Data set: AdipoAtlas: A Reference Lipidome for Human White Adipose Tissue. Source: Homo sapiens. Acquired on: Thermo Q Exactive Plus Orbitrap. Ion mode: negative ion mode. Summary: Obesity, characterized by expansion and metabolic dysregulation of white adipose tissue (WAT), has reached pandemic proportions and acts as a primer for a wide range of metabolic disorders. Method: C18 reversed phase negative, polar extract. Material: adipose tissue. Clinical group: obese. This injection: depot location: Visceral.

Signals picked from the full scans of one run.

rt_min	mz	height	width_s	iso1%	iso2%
0.95	774.799	1.1e5	7	-	-
0.95	160.915	1.0e5	5	-	-
0.95	694.786	8.5e4	7	-	-
0.95	182.810	7.0e4	5	-	-
0.95	393.893	6.7e4	7	-	-
0.95	743.823	6.2e4	6	-	-
0.95	762.773	5.6e4	6	-	-
0.95	449.855	5.4e4	4	-	-
0.95	686.754	4.2e4	5	-	-
0.96	156.963	9.3e5	6	-	-
0.96	157.872	9.2e5	8	-	-
0.96	228.903	9.1e5	4	-	-
0.96	119.947	7.2e5	5	-	-
0.96	636.827	4.1e5	6	-	-
0.96	146.966	3.5e5	8	-	-
0.96	288.858	2.9e5	3	-	-
0.96	126.905	2.7e5	6	-	-
0.96	224.803	2.3e5	6	-	-
0.96	300.884	1.6e5	4	-	-
0.96	124.991	1.4e5	5	-	-
0.96	166.964	1.4e5	4	-	-
0.96	220.871	1.4e5	3	-	-
0.96	560.808	1.3e5	4	-	-
0.96	558.811	1.3e5	5	-	-
0.96	424.833	1.1e5	5	-	-
0.96	201.821	1.1e5	6	-	-
0.96	218.874	1.1e5	4	-	-
0.96	380.955	1.1e5	6	-	-
0.96	368.871	1.0e5	3	-	-
0.96	162.912	9.8e4	3	-	-
0.96	504.846	9.5e4	3	-	-
0.96	572.834	8.7e4	4	-	-
0.96	325.906	8.6e4	4	-	-
0.96	290.855	8.4e4	5	-	-
0.96	696.783	8.2e4	7	-	-
0.96	313.880	8.0e4	4	-	-
0.96	910.774	7.4e4	6	-	-
0.96	132.049	7.4e4	7	-	-
0.96	526.855	7.3e4	4	-	-
0.96	278.829	6.6e4	2	-	-
0.96	140.968	5.9e4	5	-	-
0.96	143.035	5.3e4	19	-	-
0.96	618.766	4.4e4	6	-	-
0.96	358.843	4.4e4	2	-	-
0.97	170.944	1.1e6	5	-	-
0.97	364.877	7.9e5	5	-	-
0.97	432.865	7.2e5	4	9	67
0.97	500.852	6.8e5	4	7	76
0.97	568.840	6.0e5	5	10	79
0.97	230.900	6.0e5	4	-	-
0.97	714.843	6.0e5	7	14	35
0.97	157.871	5.3e5	7	-	-
0.97	366.874	4.5e5	5	-	-
0.97	172.941	4.1e5	5	-	-
0.97	469.912	4.0e5	5	-	-
0.97	265.950	3.7e5	5	-	-
0.97	323.909	3.4e5	4	-	-
0.97	286.861	3.3e5	3	-	-
0.97	537.900	3.3e5	5	-	-
0.97	638.824	2.6e5	6	-	-
0.97	704.814	2.3e5	6	-	-
0.97	850.818	2.3e5	11	39	-
0.97	178.880	2.0e5	6	-	-
0.97	391.897	1.9e5	4	-	-
0.97	605.887	1.8e5	5	-	-
0.97	459.884	1.8e5	5	-	-
0.97	527.871	1.7e5	4	-	-
0.97	706.811	1.6e5	6	-	-
0.97	354.849	1.5e5	3	-	-
0.97	422.836	1.5e5	4	-	-
0.97	356.846	1.5e5	4	-	-
0.97	490.823	1.5e5	5	-	-
0.97	255.922	1.4e5	4	-	-
0.97	626.798	1.3e5	4	-	-
0.97	232.897	1.3e5	3	-	-
0.97	840.789	1.3e5	7	-	-
0.97	595.859	1.1e5	5	-	-
0.97	148.904	1.1e5	6	-	-
0.97	986.793	1.1e5	12	48	-
0.97	787.845	1.1e5	10	-	-
0.97	146.906	1.0e5	5	-	-
0.97	908.776	1.0e5	6	-	-
0.97	335.061	9.5e4	10	-	-
0.97	436.859	9.4e4	4	-	-
0.97	845.803	9.3e4	5	-	-
0.97	226.801	9.2e4	8	-	-
0.97	110.976	9.1e4	5	-	-
0.97	628.795	8.7e4	7	-	-
0.97	529.868	8.4e4	4	-	-
0.97	842.786	7.1e4	7	-	-
0.97	494.817	6.9e4	3	-	-
0.97	562.805	6.8e4	3	-	-
0.97	458.868	6.7e4	5	-	-
0.97	1190.754	6.4e4	9	-	-
0.97	257.919	6.4e4	4	-	-
0.97	817.823	6.3e4	9	-	-
0.97	227.995	6.3e4	7	-	-
0.97	516.930	6.1e4	6	-	-
0.97	150.042	5.8e4	10	-	-
0.97	663.846	5.7e4	6	-	-
0.97	594.843	5.7e4	8	-	-
0.97	276.832	5.6e4	3	-	-
0.97	101.981	5.4e4	6	-	-
0.97	875.781	5.4e4	5	-	-
0.97	914.789	5.4e4	6	-	-
0.97	991.806	5.1e4	9	-	-
0.97	370.926	4.8e4	3	-	-
0.97	150.886	4.7e4	3	-	-
0.97	128.959	4.2e4	4	-	-
0.97	216.078	4.2e4	3	-	-
0.97	180.033	3.8e4	3	-	-
0.98	646.856	9.1e5	6	10	32
0.98	333.938	6.9e5	5	-	-
0.98	724.872	5.9e5	12	17	-
0.98	197.963	5.1e5	6	-	-
0.98	401.925	4.4e5	5	-	-
0.98	203.019	4.0e5	9	-	-
0.98	782.831	3.9e5	7	22	26
0.98	226.995	3.2e5	11	-	-
0.98	206.013	2.8e5	7	-	-
0.98	271.006	2.8e5	8	-	-
0.98	312.968	2.0e5	5	-	-
0.98	230.093	1.8e5	7	-	-
0.98	274.000	1.7e5	6	-	-
0.98	772.802	1.5e5	8	-	-
0.98	140.035	1.4e5	6	-	-
0.98	211.018	1.2e5	7	-	-
0.98	192.990	1.1e5	4	-	-
0.98	400.909	1.0e5	7	-	-
0.98	1054.779	9.7e4	7	-	-
0.98	748.837	9.4e4	8	-	-
0.98	158.959	9.2e4	6	-	-
0.98	604.871	8.8e4	15	-	-
0.98	199.823	8.5e4	4	-	-
0.98	673.875	8.0e4	9	-	-
0.98	461.881	7.8e4	4	-	-
0.98	103.976	7.7e4	5	-	-
0.98	448.943	7.7e4	5	-	-
0.98	957.813	6.3e4	10	-	-
0.98	260.977	6.0e4	5	-	-
0.98	275.075	5.9e4	8	-	-
0.98	363.970	5.8e4	6	-	-
0.98	884.812	5.8e4	11	-	-
0.98	952.799	5.4e4	10	-	-
0.98	390.880	5.1e4	5	-	-
0.98	112.004	5.1e4	22	-	-
0.98	302.939	4.4e4	2	-	-
0.98	124.007	4.4e4	9	-	-
0.98	187.934	4.1e4	3	-	-
0.98	176.993	5.5e5	7	-	-
0.98	792.860	3.7e5	13	15	-
0.98	159.869	3.7e5	5	-	-
0.98	860.847	2.1e5	12	-	-
0.98	128.035	1.9e5	11	-	-
0.98	918.806	1.7e5	11	33	45
0.98	151.026	1.3e5	10	-	-
0.98	182.028	1.3e5	6	-	-
0.98	244.981	1.2e5	6	-	-
0.98	753.851	1.1e5	9	-	-
0.98	110.007	1.1e5	6	-	-
0.98	196.023	1.0e5	8	-	-
0.98	197.043	9.5e4	8	-	-
0.98	159.971	8.3e4	6	-	-
0.98	148.952	8.1e4	5	-	-
0.98	894.840	8.0e4	6	-	-
0.98	264.934	7.6e4	8	-	-
0.98	418.933	6.9e4	5	-	-
0.98	198.049	6.7e4	8	-	-
0.98	104.017	6.5e4	6	-	-
0.98	210.884	6.0e4	7	-	-
0.98	255.936	5.7e4	9	-	-
0.98	685.864	5.0e4	13	-	-
0.98	812.808	4.8e4	8	-	-
0.98	720.856	4.7e4	7	-	-
0.98	741.862	4.5e4	8	-	-
0.98	289.068	4.2e4	12	-	-
0.99	331.060	2.4e5	10	21	-
0.99	229.941	1.9e5	10	-	-
0.99	163.061	1.6e5	8	-	-
0.99	928.834	1.5e5	12	-	-
0.99	855.832	1.3e5	4	43	-
0.99	295.982	1.1e5	6	-	-
0.99	536.884	1.0e5	8	-	-
0.99	852.815	8.9e4	5	-	-
0.99	213.964	8.4e4	8	-	-
0.99	672.859	8.1e4	11	-	-
0.99	231.048	7.3e4	4	-	-
0.99	163.043	7.1e4	11	-	-
0.99	403.048	6.8e4	6	-	-
0.99	247.810	6.6e4	5	-	-
0.99	923.819	6.2e4	9	-	-
0.99	184.061	5.6e4	10	-	-
0.99	350.945	4.6e4	9	-	-
1.00	111.020	3.1e5	12	-	-
1.00	267.073	2.3e5	12	-	-
1.00	246.950	2.0e5	11	-	-
1.00	204.124	1.8e5	12	-	-
1.00	207.087	1.7e5	9	-	-
1.00	243.062	1.6e5	12	-	-
1.00	146.983	1.6e5	7	-	-
